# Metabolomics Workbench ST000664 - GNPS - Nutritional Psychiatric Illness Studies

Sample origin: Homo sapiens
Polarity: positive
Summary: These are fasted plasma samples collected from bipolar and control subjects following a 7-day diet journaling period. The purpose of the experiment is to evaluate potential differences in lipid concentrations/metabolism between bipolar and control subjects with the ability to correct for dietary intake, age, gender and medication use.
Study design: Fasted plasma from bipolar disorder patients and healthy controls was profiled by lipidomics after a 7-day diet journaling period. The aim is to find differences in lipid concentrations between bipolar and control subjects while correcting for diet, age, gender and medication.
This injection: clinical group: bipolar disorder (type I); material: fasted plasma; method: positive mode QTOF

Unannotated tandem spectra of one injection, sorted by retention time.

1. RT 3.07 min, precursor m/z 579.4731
59.0635/10 97.1020/2 121.1036/2 125.0989/3 149.0996/2 161.1400/2 171.1004/13 185.1319/2
195.0374/3 210.1800/3 223.0910/3 263.2372/5 279.2355/5 299.2593/3 324.3274/11 385.2091/3
385.3748/42 391.3861/6 399.3191/3 419.3571/3 419.3919/6 431.3654/4 431.3947/5 459.2460/3
519.2747/3 543.4471/5 543.4777/23 561.4885/100

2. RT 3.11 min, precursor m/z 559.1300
195.0313/4 223.0633/1 225.0587/2 228.0646/1 286.0434/3 358.0708/7 360.0631/1 374.1107/6
375.1052/4 376.1002/2 541.4584/3 559.1319/100

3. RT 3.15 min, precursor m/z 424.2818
89.0595/5 89.0630/6 127.1156/3 133.0862/12 149.0229/22 149.0338/4 151.0966/3 153.0040/3
167.0363/6 195.0412/3 195.1240/16 230.2469/23 237.1472/43 239.1483/79 252.1363/7 256.9651/5
266.1519/22 279.1550/6 323.2230/33 364.1942/24 389.3003/30 389.3315/33 406.3361/9 407.3152/4
407.3399/41 407.3873/9 422.2668/16 424.2825/100

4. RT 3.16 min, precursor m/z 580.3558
116.9698/12 134.9777/2 195.0361/100 544.4901/5 562.4925/8 580.3535/22

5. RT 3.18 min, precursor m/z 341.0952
59.0635/9 152.0609/3 165.0700/5 171.0499/3 195.0332/2 228.0935/2 229.0430/6 247.0502/8
259.0648/3 265.0558/2 296.2969/21 341.0998/100

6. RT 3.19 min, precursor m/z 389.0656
116.9676/28 134.9783/4 152.9899/2 195.0358/100 371.0530/21 389.0681/8

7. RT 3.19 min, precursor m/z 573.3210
59.0608/2 119.0881/19 133.1001/18 161.1315/45 175.1023/3 195.0337/33 217.0177/89 263.1269/3
263.1418/4 379.2773/14 411.0476/20 411.1831/11 555.3359/4 555.4290/8 556.3108/4 573.3227/100

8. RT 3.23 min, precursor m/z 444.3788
59.0628/56 83.0875/4 100.1124/33 250.1750/4 307.2507/3 309.2087/21 310.2137/70 311.2872/2
323.2276/30 324.2274/100 328.2192/15 341.2314/9 342.2394/17 381.3712/4 383.2477/4 384.2484/36
402.2670/4 409.3873/5 427.3006/3 427.3911/2 444.3780/87

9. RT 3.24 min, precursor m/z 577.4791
148.8878/3 175.1487/2 195.0361/2 232.9833/27 250.9933/6 293.0051/6 325.0318/2 367.2748/3
405.3744/13 417.3582/2 419.3489/2 419.3893/2 449.3637/3 477.3961/5 503.2524/3 517.2535/100
518.2426/4 523.4489/6 535.2637/3 541.4627/9 559.4698/65 577.4781/79

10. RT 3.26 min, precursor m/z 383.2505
309.2104/2 323.2250/100 341.2382/16 383.2554/25

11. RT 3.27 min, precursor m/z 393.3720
59.0633/7 71.0875/11 97.1037/6 100.1116/5 111.1152/5 113.1364/5 149.0226/100 150.0274/28
151.0255/25 167.0344/9 168.0418/6 195.0385/8 203.1782/5 217.0073/5 217.0229/22 217.1928/4
261.1575/12 280.1582/12 292.9995/5 351.3026/9 352.3067/76 352.3324/15 352.3681/5 357.3538/5
375.3655/9 375.3824/7 376.2562/14 393.3704/23

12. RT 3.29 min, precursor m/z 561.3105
217.0176/100 309.2054/2 367.2808/10 501.2757/3 561.3061/27

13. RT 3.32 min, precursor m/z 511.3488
59.0609/11 59.0677/3 104.1102/2 105.1106/1 184.0679/6 195.0383/2 368.2699/1 509.7274/3
511.3562/100

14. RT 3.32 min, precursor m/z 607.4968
195.0359/4 217.0169/9 262.9692/3 323.2263/94 341.2357/15 413.2714/12 547.2301/3 547.2552/4
607.4944/100

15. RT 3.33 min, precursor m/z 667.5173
309.2102/31 323.2253/61 327.2225/5 341.2322/13 382.2704/2 383.2518/10 473.2675/1 607.4979/51
667.5157/100

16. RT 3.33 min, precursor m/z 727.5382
309.2094/14 323.2261/20 327.2258/5 341.2365/4 383.2476/8 443.2661/22 607.4974/26 667.5146/100
668.5097/3 727.5447/6

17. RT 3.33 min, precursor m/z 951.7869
309.2114/4 323.2294/6 341.2476/3 383.2434/5 607.4951/17 665.3811/2 667.5190/100 891.7405/4
891.7710/5 891.8005/2

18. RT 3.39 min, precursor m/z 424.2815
89.0586/4 133.0840/4 149.0217/3 153.0041/2 237.1488/22 239.1508/18 245.0928/2 266.1528/5
323.2263/100 341.2323/27 364.1938/12 364.2125/4 383.2455/16 389.3359/13 407.3383/14

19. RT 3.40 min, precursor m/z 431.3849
59.0645/6 116.9683/22 129.0559/8 161.0358/4 195.0355/75 228.1980/8 237.0825/100 244.1900/4
341.0089/9

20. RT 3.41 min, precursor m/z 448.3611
59.0624/3 69.0362/4 95.0852/2 111.0445/3 116.9710/5 129.0526/11 147.0631/6 195.0359/17
196.0397/17 253.0883/5 254.0874/8 267.0054/2 267.2694/7 371.1133/4 372.0583/8 390.0724/8
395.3154/5 413.3230/100 413.3665/4 431.3373/77 448.3647/42

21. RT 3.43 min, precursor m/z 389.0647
116.9685/30 134.9780/6 152.9918/2 195.0358/100 371.0564/19

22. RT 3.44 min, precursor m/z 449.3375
59.0633/93 330.9697/5 349.2423/5 367.3091/8 414.3296/44 432.3270/22 432.3629/6 449.3350/100

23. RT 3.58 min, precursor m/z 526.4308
89.0630/3 107.0883/1 133.0858/3 177.1168/5 184.0638/3 196.0356/1 196.0445/1 323.2249/2
326.9618/9 326.9803/1 327.1990/25 332.2979/2 341.0111/3 344.9847/2 403.0360/1 415.0380/20
431.0586/7 431.0800/1 453.1204/2 491.3269/1 509.1876/2 509.3444/1 509.4001/3 509.4217/1
526.4246/100

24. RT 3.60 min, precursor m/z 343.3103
59.0616/3 105.0350/6 163.0756/13 195.0344/2 196.0345/6 238.9904/5 239.0117/14 240.2293/21
240.2378/3 343.3152/100

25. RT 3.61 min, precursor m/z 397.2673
101.0606/6 102.0612/4 149.0242/18 150.0231/16 195.0349/3 287.2744/4 323.2232/100 337.0983/9
341.2347/17 380.2166/31 397.2626/59

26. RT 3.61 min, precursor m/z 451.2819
59.0625/47 137.1280/5 195.0360/24 342.2995/12 342.3138/4 356.9290/12 390.9603/9 398.3510/17
416.3462/69 434.3474/14 451.2761/100

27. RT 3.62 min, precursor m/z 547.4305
59.0623/15 188.9837/1 323.2177/3 365.3189/5 427.0118/26 487.0089/4 487.0332/8 529.4536/4
530.3585/2 547.4269/100

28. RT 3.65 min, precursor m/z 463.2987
104.9937/18 195.0293/5 329.2346/10 342.0213/12 381.2972/100 389.2542/6 403.2738/18 445.3626/6
446.1284/3 463.3020/59

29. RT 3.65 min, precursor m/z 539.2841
213.0088/6 381.2968/7 405.2327/18 423.2332/7 479.2649/100 539.2780/25

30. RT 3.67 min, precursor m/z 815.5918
323.2251/25 341.2356/6 397.2611/12 415.2753/5 457.2828/100 475.2924/2 663.5233/9 681.5330/11
755.5687/35 815.5880/95
